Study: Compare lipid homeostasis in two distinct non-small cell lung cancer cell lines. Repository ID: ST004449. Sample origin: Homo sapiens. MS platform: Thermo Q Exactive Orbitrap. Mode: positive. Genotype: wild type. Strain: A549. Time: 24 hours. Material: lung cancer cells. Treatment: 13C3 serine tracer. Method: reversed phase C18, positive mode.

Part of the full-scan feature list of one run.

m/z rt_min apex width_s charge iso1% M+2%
310.235 5.02 2.1e5 6 - - -
295.188 5.09 2.2e5 15 - - -
353.078 5.10 5.2e5 4 1 21 -
332.149 5.11 1.1e6 5 1 18 4
255.060 5.11 2.4e5 4 - - -
357.278 5.12 4.9e5 5 1 29 -
415.281 5.12 2.1e5 5 1 32 -
295.225 5.12 2.0e5 17 1 17 -
437.373 5.13 2.4e5 9 - - -
381.145 5.17 2.0e5 5 - - -
239.161 5.23 2.0e5 22 - - -
690.500 5.26 2.8e5 10 1 40 11
508.361 5.28 2.9e5 6 1 30 -
468.368 5.28 4.2e5 5 1 27 -
646.474 5.28 4.1e5 11 1 37 7
602.447 5.32 5.0e5 11 1 33 -
355.069 5.32 2.1e5 9 - - -
558.421 5.35 6.4e5 11 1 31 -
311.126 5.36 1.0e6 5 1 13 -
387.192 5.36 1.0e6 5 1 21 3
431.075 5.36 2.2e5 5 1 13 -
409.175 5.36 5.7e5 5 1 21 -
365.277 5.39 1.7e6 7 1 21 4
343.295 5.39 1.4e6 7 1 20 2
240.232 5.39 1.1e6 7 1 18 -
594.160 5.39 4.5e5 5 1 31 -
514.395 5.40 7.3e5 11 1 27 5
270.315 5.40 2.0e5 7 - - -
337.235 5.41 3.1e5 9 1 18 -
343.131 5.42 1.8e6 7 1 17 4
249.182 5.43 1.5e6 8 1 15 -
470.368 5.43 6.3e5 12 1 30 -
321.149 5.43 3.4e5 6 1 19 -
463.080 5.45 3.9e5 7 1 20 10
485.063 5.45 2.3e5 7 1 28 -
401.090 5.45 2.2e5 6 1 19 37
209.190 5.45 8.9e5 8 1 15 -
704.515 5.45 3.0e5 10 1 44 -
261.128 5.46 4.5e5 10 1 14 -
293.208 5.47 1.1e6 9 1 18 -
338.266 5.48 2.6e6 5 1 20 2
298.274 5.48 6.7e5 5 1 19 -
253.216 5.48 2.8e5 11 1 20 -
316.284 5.48 2.8e5 5 1 20 -
321.240 5.49 6.4e5 46 1 22 -
660.489 5.49 4.1e5 11 1 36 11
426.342 5.50 5.1e5 13 1 25 -
303.231 5.50 4.3e5 14 - - -
227.022 5.51 3.8e5 134 - - -
382.316 5.51 2.4e5 15 - - -
343.223 5.51 2.1e5 29 - - -
336.250 5.51 2.0e5 6 1 22 -
337.074 5.52 7.4e5 6 1 22 16
616.462 5.53 5.8e5 9 1 32 7
355.152 5.54 2.1e5 5 - - -
327.077 5.55 2.0e6 7 1 20 3
349.059 5.55 2.5e5 7 - - -
207.032 5.57 5.6e5 3 - - -
279.195 5.58 2.2e5 12 - - -
321.263 5.58 2.0e5 10 - - -
306.851 5.58 1.9e5 15 - - -
572.436 5.59 7.4e5 10 1 32 6
332.191 5.59 2.3e5 8 - - -
438.875 5.59 1.9e5 8 - - -
320.919 5.60 1.8e6 9 - - -
322.916 5.60 9.5e5 8 1 7 -
240.232 5.60 3.5e5 7 1 20 -
301.284 5.60 2.6e5 6 1 24 -
291.195 5.61 1.2e6 8 1 18 -
208.953 5.61 2.3e5 8 - - -
556.441 5.61 2.1e5 5 - - -
318.922 5.62 1.4e6 9 1 8 -
528.410 5.62 9.3e5 8 1 29 6
468.843 5.62 4.2e5 9 1 14 83
228.243 5.62 2.4e5 5 1 20 -
297.241 5.62 1.9e5 7 1 21 -
331.187 5.62 1.1e6 9 - - -
884.593 5.62 2.8e5 5 1 45 -
299.258 5.62 2.4e5 23 - - -
466.846 5.62 2.2e5 9 - - -
299.161 5.63 3.3e5 8 1 25 -
221.117 5.63 3.2e5 8 - - -
512.415 5.63 3.0e5 5 1 32 -
447.914 5.63 2.5e5 8 - - -
449.911 5.63 2.0e5 8 - - -
433.888 5.64 1.4e6 9 - - -
468.389 5.64 3.5e5 6 1 34 -
363.310 5.64 2.7e5 5 1 20 -
319.284 5.64 2.3e5 5 1 20 -
271.115 5.64 2.2e5 19 - - -
324.913 5.64 2.0e5 8 - - -
421.222 5.64 2.0e5 5 1 24 -
484.384 5.64 8.6e5 8 1 28 -
424.363 5.64 3.4e5 5 1 26 -
325.141 5.64 3.1e5 6 1 19 -
380.336 5.64 2.2e5 5 1 19 -
277.179 5.65 6.7e5 8 1 18 -
449.148 5.65 3.8e5 5 1 23 -
407.336 5.65 2.3e5 5 - - -
840.568 5.66 4.0e5 5 1 58 16
526.394 5.66 2.2e5 5 - - -
482.368 5.68 2.0e5 6 - - -
691.304 5.71 1.3e6 6 1 38 11
796.541 5.71 7.2e5 6 1 42 13
335.165 5.71 7.1e5 8 1 21 7
439.149 5.71 4.4e5 7 1 23 -
415.105 5.71 4.3e5 8 1 23 34
397.139 5.71 3.0e5 8 1 21 -
699.263 5.71 2.2e5 7 1 32 -
288.199 5.71 1.9e5 7 - - -
477.096 5.72 8.8e5 8 1 19 8
669.322 5.72 6.3e5 6 1 44 -
440.357 5.72 5.7e5 10 1 23 -
499.078 5.72 4.7e5 8 1 33 -
811.254 5.72 3.7e5 6 1 36 18
323.255 5.72 3.1e5 14 - - -
1025.463 5.72 2.1e5 4 1 58 33
351.135 5.72 1.9e5 4 - - -
752.515 5.75 1.0e6 5 1 46 13
547.162 5.75 1.9e5 5 1 37 -
324.253 5.76 1.2e6 5 1 22 -
343.153 5.76 9.2e5 6 1 22 -
346.235 5.76 8.6e5 5 1 19 -
525.180 5.76 6.3e5 5 1 27 -
396.331 5.77 2.6e5 9 1 24 -
597.481 5.77 2.0e5 4 1 35 -
379.305 5.77 2.0e5 8 1 18 -
708.489 5.78 1.4e6 5 1 42 10
269.247 5.78 5.0e5 7 1 20 -
326.209 5.78 2.4e5 7 1 23 -
440.267 5.79 3.5e5 5 1 19 -
445.223 5.79 3.4e5 5 1 23 -
467.204 5.79 2.6e5 5 1 22 -
367.166 5.81 2.3e5 5 1 24 -
335.279 5.83 2.6e5 9 - - -
664.463 5.83 1.7e6 6 1 36 9
546.374 5.83 2.0e5 6 1 19 -
353.316 5.85 7.5e5 5 1 23 -
393.309 5.85 4.9e5 5 1 25 -
524.361 5.86 2.0e5 7 - - -
620.437 5.88 1.9e6 6 1 32 8
313.235 5.90 4.4e5 9 1 17 -
291.253 5.90 9.2e5 9 1 18 -
308.279 5.92 2.6e5 8 1 17 -
502.348 5.92 2.4e5 7 - - -
249.185 5.93 4.0e5 10 1 16 -
576.410 5.94 1.9e6 5 1 32 7
339.157 5.95 4.5e5 5 1 13 -
482.404 5.95 2.1e5 5 1 22 -
480.334 5.95 2.1e5 7 - - -
390.169 5.96 4.2e5 6 1 30 -
412.151 5.96 4.2e5 5 1 25 -
355.224 5.96 3.8e5 6 1 20 32
942.636 5.96 2.6e5 7 1 50 17
438.378 5.96 1.9e5 5 1 29 -
269.208 5.96 2.7e5 11 1 15 -
367.166 5.96 2.6e5 7 1 25 -
251.143 5.96 2.0e5 6 - - -
335.125 5.98 2.2e6 6 1 22 2
313.143 5.98 1.0e6 6 1 22 -
421.232 5.98 4.2e5 6 1 22 -
372.310 5.98 3.8e5 6 1 26 -
299.161 5.98 2.9e5 6 - - -
281.247 5.98 2.2e5 16 - - -
377.325 5.98 2.0e5 5 - - -
532.384 5.99 1.6e6 6 1 33 6
211.109 5.99 5.9e5 6 - - -
361.221 5.99 5.5e5 6 1 19 -
898.609 5.99 3.3e5 7 1 50 20
259.154 5.99 1.9e5 6 - - -
289.153 6.01 1.1e6 5 1 15 -
383.203 6.01 5.1e5 7 1 19 -
513.093 6.01 4.7e5 8 1 34 -
298.346 6.01 4.6e5 7 1 20 -
468.308 6.01 4.2e5 6 - - -
261.124 6.01 3.3e5 9 1 20 -
411.154 6.01 2.6e5 8 - - -
713.278 6.01 2.1e5 8 1 40 -
344.225 6.01 2.0e5 6 - - -
222.183 6.02 2.5e6 5 1 13 -
719.335 6.02 9.1e5 6 1 42 14
349.180 6.02 8.9e5 7 1 22 8
330.263 6.02 5.9e5 6 1 22 -
352.245 6.02 5.4e5 6 1 21 -
524.430 6.02 5.0e5 6 1 36 -
255.243 6.02 4.8e5 8 1 16 -
697.353 6.02 4.7e5 6 1 46 -
270.242 6.02 4.5e5 6 1 15 -
564.423 6.02 3.3e5 6 1 41 -
839.285 6.02 3.0e5 6 1 42 -
491.111 6.03 9.2e5 8 1 19 8
207.032 6.03 5.3e5 11 - - -
854.583 6.03 4.9e5 7 1 52 15
429.120 6.03 4.6e5 8 1 24 33
453.165 6.03 4.5e5 7 1 23 -
317.114 6.03 3.0e5 8 1 20 -
302.214 6.03 2.6e5 7 - - -
230.247 6.05 1.0e6 9 1 17 -
579.292 6.05 2.5e5 6 1 40 -
488.357 6.06 1.2e6 5 1 24 7
273.184 6.06 5.6e5 7 1 15 -
546.284 6.06 2.6e5 8 1 35 -
367.178 6.06 2.6e5 104 1 25 -
551.240 6.06 2.5e5 7 1 35 -
810.557 6.08 6.5e5 7 1 41 -
322.271 6.08 3.6e5 6 1 14 -
282.278 6.08 3.3e5 7 1 19 -
275.143 6.08 2.5e5 7 - - -
393.308 6.09 1.3e6 5 1 22 4
371.326 6.09 1.2e6 5 1 24 -
268.263 6.09 8.1e5 6 1 21 -
363.286 6.09 3.7e5 6 1 24 -
271.220 6.10 1.4e6 7 1 15 4
411.093 6.12 8.8e5 6 1 26 17
444.331 6.12 6.3e5 5 1 26 -
371.101 6.12 5.7e5 5 1 25 18
355.069 6.12 5.3e5 6 1 30 17
766.531 6.13 7.6e5 7 1 49 12
353.150 6.14 2.6e6 8 1 25 3
295.148 6.14 8.2e5 7 1 23 -
313.158 6.14 5.7e5 9 1 26 -
331.168 6.14 3.9e5 9 1 29 -
369.124 6.14 1.9e5 8 1 25 -
468.308 6.17 2.0e6 6 1 25 4
490.290 6.17 6.4e5 5 1 25 -
369.182 6.18 1.0e6 5 1 29 -
367.166 6.18 9.6e5 5 1 24 -
291.253 6.18 6.3e5 5 1 15 -
313.234 6.18 3.1e5 5 1 15 -
345.184 6.19 9.9e5 5 1 26 -
722.504 6.19 9.0e5 6 1 38 9
401.229 6.19 4.9e5 15 1 29 -
518.259 6.19 2.9e5 7 1 22 -
361.236 6.19 2.3e5 16 1 26 -
512.300 6.20 8.0e5 7 1 32 7
407.171 6.20 2.6e5 105 - - -
400.305 6.20 2.0e5 6 1 28 -
495.274 6.20 1.9e5 6 1 37 -
517.256 6.20 8.5e5 9 - - -
678.478 6.23 9.8e5 6 1 39 10
500.276 6.23 3.4e5 5 1 27 -
377.227 6.23 1.9e5 9 2 46 -
394.329 6.25 3.9e5 5 1 24 -
443.182 6.25 3.0e5 6 1 40 -
269.208 6.27 1.1e6 5 1 16 -
247.227 6.27 8.8e5 5 1 17 -
753.448 6.27 2.6e5 8 - - -
820.599 6.29 2.2e5 5 1 47 -
634.452 6.29 9.6e5 6 1 40 10
452.394 6.30 1.9e5 5 1 34 -
417.224 6.31 2.3e5 33 - - -
483.271 6.34 6.5e5 7 1 30 6
776.573 6.34 3.1e5 5 1 44 -
317.208 6.34 3.0e5 5 - - -
478.316 6.35 4.2e5 7 1 40 -
467.181 6.35 2.6e5 7 1 27 -
461.289 6.35 2.2e5 6 1 39 -
312.253 6.35 1.9e5 6 1 22 -
590.426 6.36 9.0e5 7 1 38 8
363.196 6.36 8.1e5 6 1 17 6
275.307 6.36 2.0e5 6 1 18 -
385.178 6.37 2.8e6 7 1 21 4
505.127 6.37 6.7e5 7 1 24 10
747.367 6.37 4.0e5 5 1 44 18
725.385 6.37 2.2e5 5 1 40 -
527.109 6.38 3.9e5 7 1 33 -
443.137 6.38 3.4e5 7 1 23 37
732.547 6.39 4.4e5 5 1 44 11
316.230 6.39 3.4e5 7 1 19 -
482.324 6.39 2.1e5 7 1 27 -
494.324 6.41 2.0e6 9 1 26 5
369.124 6.41 6.6e5 5 1 20 -
305.247 6.41 3.6e5 13 - - -
516.306 6.42 5.5e5 9 - - -
273.180 6.42 3.6e5 5 1 16 -
546.400 6.44 8.0e5 7 1 34 7
329.209 6.44 2.6e5 5 1 23 -
688.520 6.44 6.6e5 6 1 37 9
400.320 6.44 5.9e5 6 1 32 -
409.198 6.44 4.0e5 6 1 25 -
394.329 6.45 2.0e6 5 1 23 3
372.347 6.45 4.9e5 5 1 25 -
367.237 6.45 1.9e5 5 1 29 -
354.336 6.46 4.6e5 5 1 26 -
263.237 6.46 2.6e5 6 1 16 -
425.214 6.48 1.6e6 5 1 21 3
320.256 6.48 1.6e6 5 1 18 -
280.263 6.48 1.0e6 5 1 20 -
298.274 6.48 6.6e5 6 1 20 -
361.222 6.48 4.2e5 5 1 19 -
403.232 6.49 1.9e6 5 1 21 3
329.159 6.49 1.2e6 6 1 19 -
746.562 6.49 2.5e5 16 - - -
392.313 6.49 2.2e5 20 - - -
273.096 6.49 2.1e5 5 - - -
644.494 6.50 7.9e5 5 1 35 10
337.155 6.51 2.3e5 5 1 31 -
502.373 6.51 7.2e5 7 1 29 5
309.203 6.51 6.5e5 6 1 18 -
297.163 6.51 3.4e5 6 1 26 -
287.221 6.52 6.1e5 6 1 17 -
304.248 6.52 5.0e5 6 - - -
520.340 6.52 3.6e5 5 1 29 -
702.536 6.52 3.3e5 16 1 40 10
318.300 6.52 2.2e5 6 - - -
566.321 6.54 2.7e5 6 1 33 -
544.340 6.55 8.2e5 5 1 30 7
568.340 6.55 3.1e5 5 1 41 -
482.324 6.57 1.4e6 6 1 25 5
600.468 6.57 1.0e6 6 1 31 8
658.510 6.57 4.0e5 17 - - -
758.029 6.58 1.8e6 5 1 20 11
762.985 6.58 2.5e5 5 1 23 -
458.347 6.59 5.2e5 6 1 28 -
556.441 6.63 1.1e6 5 1 31 6
409.378 6.63 8.0e5 5 1 29 -
449.371 6.63 6.0e5 4 1 30 7
348.274 6.63 2.8e5 5 1 16 -
524.274 6.64 1.5e6 5 1 27 -
526.293 6.64 9.8e5 5 - - -
546.256 6.64 5.5e5 5 1 25 -
642.342 6.64 3.2e5 6 1 45 -
548.275 6.64 2.8e5 5 1 34 -
361.273 6.64 8.1e5 5 1 24 -
647.298 6.64 2.2e5 7 1 43 -
288.289 6.65 2.8e5 8 - - -
527.297 6.65 3.0e5 6 - - -
311.179 6.66 2.7e5 5 1 31 -
614.483 6.67 4.7e5 18 1 36 -
414.321 6.67 1.9e5 7 1 30 -
369.124 6.68 7.2e5 6 1 23 -
590.321 6.69 3.7e5 5 1 32 -
568.340 6.70 1.1e6 6 1 34 7
326.378 6.70 4.4e5 8 1 24 -
542.321 6.70 3.3e5 5 1 32 -
572.334 6.70 3.1e5 5 1 33 -
283.224 6.70 2.8e5 7 - - -
523.371 6.70 2.8e5 5 1 35 -
544.339 6.71 2.0e6 5 1 31 6
512.415 6.71 1.2e6 5 1 28 6
520.339 6.71 9.6e5 5 1 29 6
566.321 6.71 6.0e5 5 1 32 -
311.294 6.72 5.8e5 5 1 21 -
214.253 6.72 2.7e5 13 - - -
570.457 6.75 5.2e5 25 - - -
329.172 6.76 2.4e5 6 - - -
307.190 6.78 2.4e5 6 1 21 -
330.245 6.79 1.4e6 8 1 28 5
468.389 6.79 1.2e6 5 1 26 -
400.341 6.79 9.0e5 6 1 21 -
451.362 6.79 2.5e5 4 - - -
570.355 6.79 2.1e5 5 1 44 -
518.321 6.81 2.7e6 6 1 25 -
288.316 6.81 2.2e6 7 - - -
530.287 6.81 1.4e6 6 1 29 9
259.312 6.81 1.2e6 7 1 18 -
271.312 6.81 7.5e5 7 1 16 -
508.339 6.81 6.2e5 7 1 34 -
526.431 6.81 6.0e5 10 1 31 -
554.287 6.81 3.3e5 5 1 24 -
600.324 6.81 2.0e5 7 - - -
328.309 6.82 1.4e6 7 - - -
306.327 6.82 8.7e5 7 - - -
552.269 6.82 3.9e5 6 1 25 -
530.318 6.82 2.4e5 7 1 25 -
322.271 6.83 7.0e5 8 1 21 19
315.173 6.83 3.1e5 6 1 31 -
345.289 6.83 2.5e5 7 1 20 -
311.178 6.83 2.4e5 7 1 27 -
337.155 6.83 2.0e5 6 1 22 -
282.279 6.84 1.1e6 7 1 25 15
300.289 6.84 4.1e5 6 1 18 16
327.271 6.84 2.4e5 107 1 23 -
371.100 6.86 8.1e5 5 1 29 16
355.069 6.86 8.1e5 5 1 30 20
485.112 6.86 6.4e5 5 1 41 21
445.119 6.86 5.7e5 5 1 32 17
463.130 6.86 2.4e5 5 1 40 37
429.088 6.86 2.3e5 5 1 41 -
207.032 6.87 5.7e5 8 - - -
491.368 6.87 3.7e5 5 1 21 -
331.224 6.87 2.9e5 7 1 22 -
209.011 6.87 2.8e5 12 - - -
546.355 6.87 1.9e5 6 1 41 -
402.357 6.89 8.1e5 7 1 26 -
424.362 6.89 6.3e5 6 1 29 -
482.404 6.89 5.0e5 18 1 29 -
407.336 6.89 4.5e5 6 1 24 -
341.304 6.89 2.2e5 10 - - -
287.237 6.90 1.5e6 7 1 20 -
327.229 6.90 9.7e5 7 1 22 -
583.324 6.90 8.2e5 6 1 33 9
250.214 6.90 4.7e5 5 1 15 -
623.316 6.90 3.4e5 6 1 31 -
313.273 6.90 2.1e5 9 - - -
454.292 6.90 2.1e5 6 1 37 -
351.229 6.91 3.9e5 5 - - -
509.329 6.91 2.3e5 5 1 25 -
269.226 6.91 1.9e5 8 - - -
491.292 6.92 5.0e5 5 1 35 -
